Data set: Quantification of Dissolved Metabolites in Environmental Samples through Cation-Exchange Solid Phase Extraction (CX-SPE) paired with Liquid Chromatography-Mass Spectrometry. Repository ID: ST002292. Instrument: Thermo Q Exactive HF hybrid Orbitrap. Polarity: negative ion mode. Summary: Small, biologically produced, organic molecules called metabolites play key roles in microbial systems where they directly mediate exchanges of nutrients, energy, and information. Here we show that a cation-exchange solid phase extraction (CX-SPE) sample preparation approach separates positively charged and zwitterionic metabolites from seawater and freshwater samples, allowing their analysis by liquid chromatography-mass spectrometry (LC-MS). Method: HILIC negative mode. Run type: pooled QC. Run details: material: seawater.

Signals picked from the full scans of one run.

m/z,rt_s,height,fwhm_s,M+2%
225.100,699,1.6e5,16,-
180.078,699,3.8e4,22,-
114.935,700,1.2e5,17,-
227.490,701,3.9e4,6,-
61.027,703,7.1e4,16,-
364.890,703,4.3e4,34,-
155.946,704,2.4e5,178,-
167.053,704,3.6e4,27,-
226.074,706,4.8e4,5,-
103.998,706,3.9e4,28,-
61.028,707,5.1e4,7,-
201.089,707,3.7e4,17,-
227.486,709,3.9e4,31,-
194.940,710,1.8e5,149,-
240.089,710,3.7e4,7,-
146.045,712,1.6e5,16,-
61.001,712,2.3e5,5,-
174.962,712,1.0e5,181,-
313.932,712,7.5e4,171,-
216.922,712,4.9e4,68,-
268.902,712,4.4e4,34,-
188.056,713,2.4e5,13,-
139.006,713,1.5e5,28,-
116.025,713,1.4e5,6,-
322.887,713,8.7e4,89,-
128.034,713,8.0e4,25,-
158.035,713,5.2e4,23,-
61.027,713,5.1e4,12,-
182.047,713,4.5e4,60,-
341.110,714,1.7e5,17,-
428.851,714,4.2e4,67,-
377.087,714,4.2e4,23,-
293.892,715,3.7e4,5,-
61.027,717,5.6e4,5,-
138.022,718,9.4e4,19,-
114.935,719,1.1e5,11,-
161.045,721,1.3e5,83,-
256.915,722,5.6e4,52,-
110.984,722,4.1e4,43,-
174.088,725,5.1e4,15,-
178.073,725,3.7e4,28,-
406.870,726,4.4e4,24,-
164.035,726,3.8e4,88,-
141.001,727,1.0e5,86,-
131.082,727,8.5e4,8,-
124.001,727,4.1e4,36,-
61.027,728,5.5e4,24,-
94.040,728,4.7e4,17,-
240.089,728,4.0e4,19,-
80.011,729,2.5e5,728,-
114.935,729,1.1e5,12,-
300.905,729,7.9e4,86,-
189.041,729,5.5e4,35,-
90.009,731,2.9e5,12,-
119.024,731,1.2e5,16,-
199.074,731,6.1e4,6,-
143.035,731,6.0e4,36,-
155.036,732,5.2e4,15,-
169.052,732,4.9e4,16,-
122.054,732,4.1e4,20,-
88.039,732,3.9e4,22,-
176.057,732,3.8e4,20,-
132.029,733,1.9e5,17,-
110.043,733,7.5e4,18,-
116.928,734,2.7e5,9,-
114.004,734,7.8e4,11,-
79.029,734,6.1e4,31,-
61.018,734,5.1e4,13,-
94.963,735,4.7e4,40,-
140.985,735,3.6e4,10,-
111.970,736,9.6e4,10,-
114.935,736,9.2e4,4,-
199.018,736,8.2e4,12,-
115.014,736,3.6e4,36,-
159.030,738,5.2e4,25,-
234.933,739,9.5e4,71,-
241.085,740,4.0e4,45,-
78.958,741,4.7e4,37,-
172.051,743,4.2e4,64,-
218.105,743,4.1e4,16,-
162.030,743,3.8e4,35,-
170.046,743,3.8e4,53,-
122.035,744,2.6e5,20,-
139.006,744,1.4e5,60,-
210.060,744,1.2e5,26,-
181.014,744,8.4e4,30,-
76.987,744,7.3e4,23,-
212.019,744,5.7e4,42,-
212.876,744,4.7e4,37,-
315.043,745,8.5e4,12,-
80.974,745,5.1e4,20,-
82.960,745,4.6e4,29,-
148.062,745,4.0e4,45,-
115.050,745,3.6e4,35,-
126.030,745,3.6e4,78,-
158.055,746,4.0e4,18,-
74.961,746,4.0e4,79,-
113.023,746,4.0e4,21,-
227.488,747,3.7e4,45,-
153.030,747,3.7e4,39,-
